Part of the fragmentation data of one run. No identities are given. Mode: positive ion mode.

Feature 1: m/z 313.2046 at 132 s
strong (>30%): 295.1940 313.2038
medium (5-30%): 91.0547 149.0233 205.0846

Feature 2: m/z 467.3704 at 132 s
strong (>30%): 431.3477 432.3507 467.3683
medium (5-30%): 133.0644 173.1366 319.2526 345.2062 349.3473 403.3625 404.3637 414.3477 432.3742
weak (<5%): 55.0525 169.1559

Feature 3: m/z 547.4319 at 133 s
strong (>30%): 488.2820
medium (5-30%): 59.0625 146.9807 341.3036 342.3064 487.2843 547.4381
weak (<5%): 86.0978 415.3184 433.3295 443.3217 505.3256 531.2706

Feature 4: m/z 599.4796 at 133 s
strong (>30%): 531.2751 599.4714
medium (5-30%): 219.1761 263.1302 321.2642 539.2899 539.3344
weak (<5%): 69.0481 119.0849 397.2044 470.2150 539.2706 541.3599 581.4556

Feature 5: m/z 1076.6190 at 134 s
strong (>30%): 546.3502 1076.6143
medium (5-30%): 487.2771
weak (<5%): 820.5587

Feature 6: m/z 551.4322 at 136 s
strong (>30%): 295.1930 534.2845 551.4320
medium (5-30%): 119.0853 120.0891 133.0634 237.1614 238.1665 297.1331 309.1298 313.2057 400.2115
weak (<5%): 310.1344 533.2794

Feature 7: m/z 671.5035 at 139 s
strong (>30%): 295.1940 313.2039 551.4331 611.4567
medium (5-30%): 355.2147 373.2275 543.3445 569.4411 633.4340
weak (<5%): 331.2142 611.3907 629.4666 635.4495 671.5106

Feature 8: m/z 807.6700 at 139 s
strong (>30%): 295.1910 551.4268 687.3583 747.3753 807.6592
medium (5-30%): 313.2045 415.1989 524.3749 546.3546 551.1389 747.3278 747.4317 747.4764 790.3472

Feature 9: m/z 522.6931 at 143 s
strong (>30%): 104.1068 184.0732 468.3922 504.3409 504.4125 505.4124
medium (5-30%): 69.0778 124.9992 279.2314 486.3895 504.3743 505.4012

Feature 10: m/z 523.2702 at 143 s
strong (>30%): 59.0647 184.0690 403.2172 523.2657
medium (5-30%): 184.0802 189.0885 506.3488

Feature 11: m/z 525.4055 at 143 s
strong (>30%): 184.0734 507.3619
medium (5-30%): 104.1080 105.1108 124.9998 185.0764 342.3054
weak (<5%): 86.0978 258.1081 448.2866 523.6865

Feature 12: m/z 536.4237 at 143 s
strong (>30%): 119.0878 184.0746 223.1682 235.1407 237.1581 281.0479 347.2994 501.3788 501.4012 503.0985 506.3583 519.2957 519.3905 524.3630

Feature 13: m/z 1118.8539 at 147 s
strong (>30%): 524.3673
medium (5-30%): 546.3495
weak (<5%): 547.3611

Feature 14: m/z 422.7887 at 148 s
strong (>30%): 321.2079 339.2196
medium (5-30%): 313.2738 323.2206 381.2295 387.3080 422.7853
weak (<5%): 184.0735 338.1391 381.3260 387.2677 387.3253 405.3219 405.3400

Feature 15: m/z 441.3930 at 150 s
strong (>30%): 321.2096
medium (5-30%): 339.2196 381.2305
weak (<5%): 399.2436

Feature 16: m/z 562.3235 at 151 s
strong (>30%): 545.2811 562.3244
medium (5-30%): 104.1103 119.0855 133.0637 133.0982 277.1396 388.9798 397.2029 411.1779 503.2449 503.2735 545.2469
weak (<5%): 545.3253

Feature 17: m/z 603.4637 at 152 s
strong (>30%): 321.2099 339.2204
weak (<5%): 323.2733 483.1934 543.2177

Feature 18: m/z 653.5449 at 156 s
strong (>30%): 581.2366 637.2995 653.5400
medium (5-30%): 59.0627 371.2233 525.1730 533.3831
weak (<5%): 184.0708 185.0753 323.2159 469.1240 580.2195 636.2684 636.2902

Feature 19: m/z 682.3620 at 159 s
strong (>30%): 682.3600
medium (5-30%): 581.2358 637.3058
weak (<5%): 337.0246 393.0815 393.0927 525.1805 622.3325 635.2532 680.1568

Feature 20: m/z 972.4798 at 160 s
strong (>30%): 637.3008
medium (5-30%): 581.2385 654.3278 972.4759
weak (<5%): 525.1761

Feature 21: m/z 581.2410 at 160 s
strong (>30%): 581.2415
medium (5-30%): 337.0222 393.0830 469.1106 525.1784
weak (<5%): 57.0732 147.1181 163.0122 239.0419 413.0571 579.3893

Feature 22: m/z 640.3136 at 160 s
strong (>30%): 584.2485 640.3077
medium (5-30%): 527.1744 528.1930 583.2433
weak (<5%): 338.0252 339.0386 340.0302 395.0971 471.1177 472.1216 582.2513 623.2900

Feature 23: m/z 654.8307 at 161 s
strong (>30%): 525.1783 581.2398 637.3016
medium (5-30%): 337.0237 393.0853 469.1161 638.3109
weak (<5%): 582.2449

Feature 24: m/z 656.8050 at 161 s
strong (>30%): 583.2476 639.3093
medium (5-30%): 527.1853 582.2441
weak (<5%): 337.0257 526.1805 581.2409 637.3008 638.3069

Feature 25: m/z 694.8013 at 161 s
strong (>30%): 579.5304 637.3069 694.8041
medium (5-30%): 184.0782 525.1706 581.2357 581.2726 634.4394 656.2768 686.2892
weak (<5%): 589.3340 634.4659 637.2642 637.7346

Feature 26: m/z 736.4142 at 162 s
strong (>30%): 736.4060
medium (5-30%): 100.1126
weak (<5%): 55.0691 83.0851 637.3033

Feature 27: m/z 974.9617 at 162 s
strong (>30%): 637.3013 638.3044 659.2852 974.9615
medium (5-30%): 581.2398 582.2416 583.2482 639.3093 640.3092 654.3299 655.3342 656.3304
weak (<5%): 657.3409 662.3268

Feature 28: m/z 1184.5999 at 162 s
strong (>30%): 531.2721 1184.5912
medium (5-30%): 397.2010 548.2980 637.3050
weak (<5%): 119.0857 307.1184 411.1795 654.3297

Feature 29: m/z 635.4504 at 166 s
strong (>30%): 355.2172
medium (5-30%): 337.2057 373.2232 443.1909 532.2990 582.4424

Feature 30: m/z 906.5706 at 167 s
strong (>30%): 270.2794 637.3001 906.5617
medium (5-30%): 269.2240 409.2500 429.1245 531.2770
weak (<5%): 525.1595

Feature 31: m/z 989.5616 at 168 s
strong (>30%): 659.2844 989.5487
weak (<5%): 353.2240 553.2678 638.3304

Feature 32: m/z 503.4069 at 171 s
strong (>30%): 223.1880 323.2342 503.4039
medium (5-30%): 223.1767 237.1592 242.9395 433.1506 467.3606 467.3835 486.2804
weak (<5%): 88.1122

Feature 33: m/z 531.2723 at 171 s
strong (>30%): 119.0860 531.2706
medium (5-30%): 133.0650 263.1264 397.1995 411.1763
weak (<5%): 135.0805 235.1467 243.1010 307.1145

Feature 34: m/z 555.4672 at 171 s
strong (>30%): 223.0609 356.0666 371.0953 372.1013 555.4644
medium (5-30%): 59.0648 224.0675 267.9918 355.0688 356.0824 451.2444 469.2074 537.4520 538.1542

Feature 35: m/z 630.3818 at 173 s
strong (>30%): 531.2677 630.3773
medium (5-30%): 100.1139 119.0878 357.0748 371.1034 397.2033 531.2900
weak (<5%): 219.1660 263.1293 355.0830 373.1007 411.1806 529.5748

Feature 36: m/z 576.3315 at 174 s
strong (>30%): 119.0897 263.1286 531.2720 576.3299
medium (5-30%): 91.0526 133.0626 147.1169 397.2046 411.1757 559.3126
weak (<5%): 531.2980

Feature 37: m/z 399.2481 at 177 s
strong (>30%): 299.1602 338.9678 399.2452
medium (5-30%): 98.9734 199.0695 214.9608 256.9612 274.9713 287.1123 296.9461 356.9792 356.9892
weak (<5%): 57.0729 382.2653

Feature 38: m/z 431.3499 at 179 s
strong (>30%): 312.2992

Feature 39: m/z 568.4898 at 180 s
strong (>30%): 533.4515 551.4723
medium (5-30%): 81.0717 265.2158 279.2328 487.4540 497.4295 508.1696 515.4391 515.4550 551.4500
weak (<5%): 381.3423 417.3642 419.3523

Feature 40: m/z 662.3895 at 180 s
strong (>30%): 662.3960
medium (5-30%): 88.1131 454.2770 644.3871

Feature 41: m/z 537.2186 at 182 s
strong (>30%): 211.0188 274.9928 355.0682 371.1104 372.9503 481.1598
medium (5-30%): 229.0250 281.0453 372.9399 425.1003
weak (<5%): 83.0507 159.0172 223.0692

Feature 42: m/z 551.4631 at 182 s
strong (>30%): 119.0871 400.2164 534.2799
medium (5-30%): 119.0796 120.0982 121.1083 135.0731 431.2418 533.4542
weak (<5%): 265.2131 317.1013

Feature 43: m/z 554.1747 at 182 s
strong (>30%): 223.0630 355.0690 371.1021
medium (5-30%): 207.0317 225.0422 266.9964 281.0520 285.0084 297.0833 299.0567 445.1229 519.1396 554.1714
weak (<5%): 341.0086

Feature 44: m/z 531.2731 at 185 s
strong (>30%): 119.0851 531.2703
medium (5-30%): 133.0643 263.1260 397.2000 411.1800
weak (<5%): 135.0794 235.1467 243.0981 261.1083 307.1204

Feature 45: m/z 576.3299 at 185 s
strong (>30%): 531.2702 576.3266
medium (5-30%): 119.0853 133.0608 263.1302 397.1976 559.3024
weak (<5%): 263.1163 307.1117 402.9833

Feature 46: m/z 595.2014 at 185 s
strong (>30%): 559.4770 577.4720
medium (5-30%): 477.3808 523.4559 541.4520 560.4686
weak (<5%): 59.0624 123.1198 279.2212 414.9532 429.3967 578.4963

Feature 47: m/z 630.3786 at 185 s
strong (>30%): 100.1132 531.2712 630.3730
medium (5-30%): 119.0852 220.1788 263.1309 357.0666 568.1893
weak (<5%): 397.1990 525.2938 582.3333

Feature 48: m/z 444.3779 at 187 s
strong (>30%): 324.2310 342.2450 444.3787
medium (5-30%): 59.0611 181.0487 309.2133 310.2336 315.1738 323.2172 323.2298 341.2250 384.2493
weak (<5%): 98.9761 323.2502

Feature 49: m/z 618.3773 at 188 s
strong (>30%): 337.2336 472.1870 558.3938 583.5024 618.3799
medium (5-30%): 88.1102 88.1166 161.1337 318.2770 338.2386 498.2128

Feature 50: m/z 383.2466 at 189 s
strong (>30%): 323.2269 341.2344
medium (5-30%): 359.2441 383.2472
weak (<5%): 277.1194 309.2087 324.2309

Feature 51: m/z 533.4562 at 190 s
strong (>30%): 119.0858 120.0893 263.1263 275.1255 319.1120 533.4579
medium (5-30%): 175.0375 257.0979 264.1311 319.1270 399.2182 412.1833 413.1983 473.2437

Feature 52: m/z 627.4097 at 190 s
strong (>30%): 219.1731 627.4117
medium (5-30%): 434.3782 567.2358 567.3736 592.4045 609.4674 610.2379 610.3918
weak (<5%): 271.2313 433.3582 610.4294

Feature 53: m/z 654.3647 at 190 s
strong (>30%): 581.2394 637.3003
medium (5-30%): 525.1730
weak (<5%): 337.0229 393.0868

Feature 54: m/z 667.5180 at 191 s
strong (>30%): 667.5124
medium (5-30%): 309.2090 323.2233 327.2195 341.2352 383.2465 607.4954
weak (<5%): 323.1236 359.2478 401.2531 415.2654 607.4072 625.4994

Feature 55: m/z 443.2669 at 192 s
strong (>30%): 309.2087 323.2250 341.2345 383.2419 443.2644
medium (5-30%): 327.2228 359.2467
weak (<5%): 401.2515

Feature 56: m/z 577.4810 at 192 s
strong (>30%): 559.4702 577.4755
medium (5-30%): 277.2163 279.2335 305.2411 405.3668 419.3824 431.3474 435.3441 449.3474 463.3870 517.3605 523.4402 541.4467

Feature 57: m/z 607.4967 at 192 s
strong (>30%): 323.2270 341.2324 607.4954
medium (5-30%): 165.0935 359.2445 431.3802
weak (<5%): 184.0642

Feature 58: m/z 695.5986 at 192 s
strong (>30%): 351.3068
medium (5-30%): 635.4509 695.5959
weak (<5%): 350.3060

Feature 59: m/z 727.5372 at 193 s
strong (>30%): 667.5151
medium (5-30%): 309.2096 323.2251 327.2201 383.2458 443.2675 607.4938 727.5386
weak (<5%): 341.2341 685.5259

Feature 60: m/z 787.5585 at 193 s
strong (>30%): 443.2651 727.5350 787.5558
medium (5-30%): 309.2093 327.2209 383.2456 401.2571 461.2785 635.4875 653.4999 667.5160

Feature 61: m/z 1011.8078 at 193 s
strong (>30%): 667.5156 1011.8080
medium (5-30%): 685.5261 727.5364
weak (<5%): 309.2094 383.2460 635.4897 653.5006 951.7865

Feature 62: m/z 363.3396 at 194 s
strong (>30%): 328.2921 346.3021
medium (5-30%): 254.2551 272.2671
weak (<5%): 57.0731 71.0875 85.1024 95.0853 253.2498 327.2857

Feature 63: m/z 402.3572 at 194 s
strong (>30%): 402.3542
medium (5-30%): 174.1498 269.2500 290.0643 324.2277 342.0975 385.1368 385.1770
weak (<5%): 174.1404

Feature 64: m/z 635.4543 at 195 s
strong (>30%): 635.4573
medium (5-30%): 355.2148 373.2426 506.1848 575.3827
weak (<5%): 177.0920 373.2114 575.3099

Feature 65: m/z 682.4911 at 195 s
strong (>30%): 682.4923
medium (5-30%): 324.1940 327.2933 338.2007 356.2165 416.2220 664.4868 665.3260
weak (<5%): 324.1765 337.2711 398.2135 430.2374 430.2629 664.4482

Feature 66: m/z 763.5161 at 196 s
strong (>30%): 763.5083
medium (5-30%): 309.2136 327.2193 383.2449 401.2555 419.2244 635.4901 653.4976 667.5264 727.5305
weak (<5%): 383.2746 635.4652 703.4717 727.5711

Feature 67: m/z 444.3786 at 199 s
strong (>30%): 59.0630 310.2131 323.2238 324.2282 328.2199 342.2439 384.2386 444.3843
medium (5-30%): 309.2088 324.2078 329.8584 341.2409 342.2280 427.3102

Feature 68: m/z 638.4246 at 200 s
strong (>30%): 638.4288
medium (5-30%): 59.0625 582.2367 582.2823 621.2983
weak (<5%): 297.1307 353.1891 354.1765 482.1995 527.0033 582.2156 603.0830 603.4418

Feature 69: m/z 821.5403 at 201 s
strong (>30%): 618.3153 821.5359
medium (5-30%): 219.1713 294.1068 456.2106 506.1882 562.2444 562.2656 586.3468 674.3639 674.3834 717.4191 804.4989 804.5225

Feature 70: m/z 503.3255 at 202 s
strong (>30%): 309.2113 323.2225 327.2208 341.2369 383.2481 443.2650 485.3560 503.3221
medium (5-30%): 59.0633 188.8844 485.3356

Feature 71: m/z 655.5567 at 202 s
strong (>30%): 638.3418
medium (5-30%): 582.2773
weak (<5%): 353.1870 354.1889 526.2216

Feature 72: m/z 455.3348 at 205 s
strong (>30%): 413.2650 455.3350
medium (5-30%): 414.2601 414.2763
weak (<5%): 141.0918

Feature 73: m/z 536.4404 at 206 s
strong (>30%): 478.3903 536.4379
medium (5-30%): 59.0628 147.0669 176.0710 281.0404 442.1985 442.3914 460.3633 460.3836 460.4178 478.3580 519.2980
weak (<5%): 164.0645

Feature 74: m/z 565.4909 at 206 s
strong (>30%): 460.3745 478.3868 565.4979
medium (5-30%): 88.1134 133.1003 414.3316 442.3650 509.1870 529.4871
weak (<5%): 140.0727 463.2036 547.3787

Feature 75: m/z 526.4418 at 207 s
strong (>30%): 327.1957 526.4370
medium (5-30%): 89.0608 133.0835 177.1111 343.0168 491.3297 491.3641 509.4115
weak (<5%): 136.0598 181.1230 287.0446 327.2178 509.3309

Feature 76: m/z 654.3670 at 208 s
strong (>30%): 637.3354
medium (5-30%): 353.1852 581.2714 654.3607
weak (<5%): 525.2121

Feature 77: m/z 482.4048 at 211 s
strong (>30%): 283.1708
medium (5-30%): 89.0609 133.0852 177.1164 283.1798 447.3582 465.3733
weak (<5%): 69.0734 88.1118

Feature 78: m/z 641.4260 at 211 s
strong (>30%): 219.1737 641.4316
weak (<5%): 149.0197 251.1811 389.0135

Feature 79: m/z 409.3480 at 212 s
strong (>30%): 149.0227 150.0267 392.2845
medium (5-30%): 113.1333 167.0316 168.0378 280.1598 409.3481
weak (<5%): 71.0872 122.0292 217.0597 262.1541 349.2419

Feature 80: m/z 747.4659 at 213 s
strong (>30%): 506.1936 562.2500 618.3130
medium (5-30%): 276.0959 382.1428 400.1431 438.1953 456.2087 600.3029 674.3751 730.4479
weak (<5%): 163.1101 219.1754 730.4155

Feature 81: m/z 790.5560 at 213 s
strong (>30%): 790.5515
medium (5-30%): 184.0726 772.5455
weak (<5%): 124.9987 391.2880 650.4435

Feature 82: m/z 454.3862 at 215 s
strong (>30%): 413.2649
medium (5-30%): 149.0227 279.2304 301.1416 401.3387 419.3513 437.3677 454.3829
weak (<5%): 211.1359 221.2236 233.2264 261.2209 297.2457 437.3438

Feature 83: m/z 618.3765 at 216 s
strong (>30%): 618.3765
medium (5-30%): 88.1121 531.2768
weak (<5%): 119.0874 133.0686 149.0191 337.2030 391.2732 466.2129 558.2231

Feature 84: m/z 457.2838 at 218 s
strong (>30%): 323.2232 341.2361 457.2848
medium (5-30%): 155.0293 173.0401 285.1653 359.2440 397.2858 415.3112
weak (<5%): 191.0230 324.2346 334.9579 337.2397 355.2126

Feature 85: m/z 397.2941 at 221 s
strong (>30%): 149.0249 150.0275 256.9624 323.2238 341.2380
medium (5-30%): 155.0299 173.0391 216.9468 262.1546 276.9352 285.1679 337.2369 355.2534 380.2157

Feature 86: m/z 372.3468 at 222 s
strong (>30%): 119.0873 235.1468 372.3488
medium (5-30%): 88.0761 220.1225 229.0411 311.2923 355.1085 355.2169
weak (<5%): 70.0673 91.0539 106.0835

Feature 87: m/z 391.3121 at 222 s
strong (>30%): 149.0237
medium (5-30%): 167.0338 279.1590
weak (<5%): 57.0727 71.0876 113.1324

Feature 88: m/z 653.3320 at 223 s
strong (>30%): 541.1519 597.2159
medium (5-30%): 329.1028 353.0018 369.1842
weak (<5%): 147.1173 181.0231 409.0480 447.1582 485.0778 513.2311 541.1815 636.3229 651.1472

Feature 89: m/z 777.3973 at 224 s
strong (>30%): 648.2445 704.3067 760.3599 777.3937
medium (5-30%): 163.1142 219.1764 381.2959 592.1722 760.3922
weak (<5%): 223.0666 353.1849 371.0989 419.4251

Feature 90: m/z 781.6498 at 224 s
strong (>30%): 381.2936 423.3408
medium (5-30%): 563.3306 781.6416
weak (<5%): 184.0722 219.1739 423.3751 659.4150

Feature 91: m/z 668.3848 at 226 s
strong (>30%): 651.3538
medium (5-30%): 237.1636 353.1873 546.1791 595.2916 651.3267 668.3781
weak (<5%): 165.0284 235.1550 241.0593 595.3223 651.3002 651.4035

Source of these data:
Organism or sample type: Homo sapiens
Time: visit 1
Clinical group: metabolic syndrome
Material: plasma
Project: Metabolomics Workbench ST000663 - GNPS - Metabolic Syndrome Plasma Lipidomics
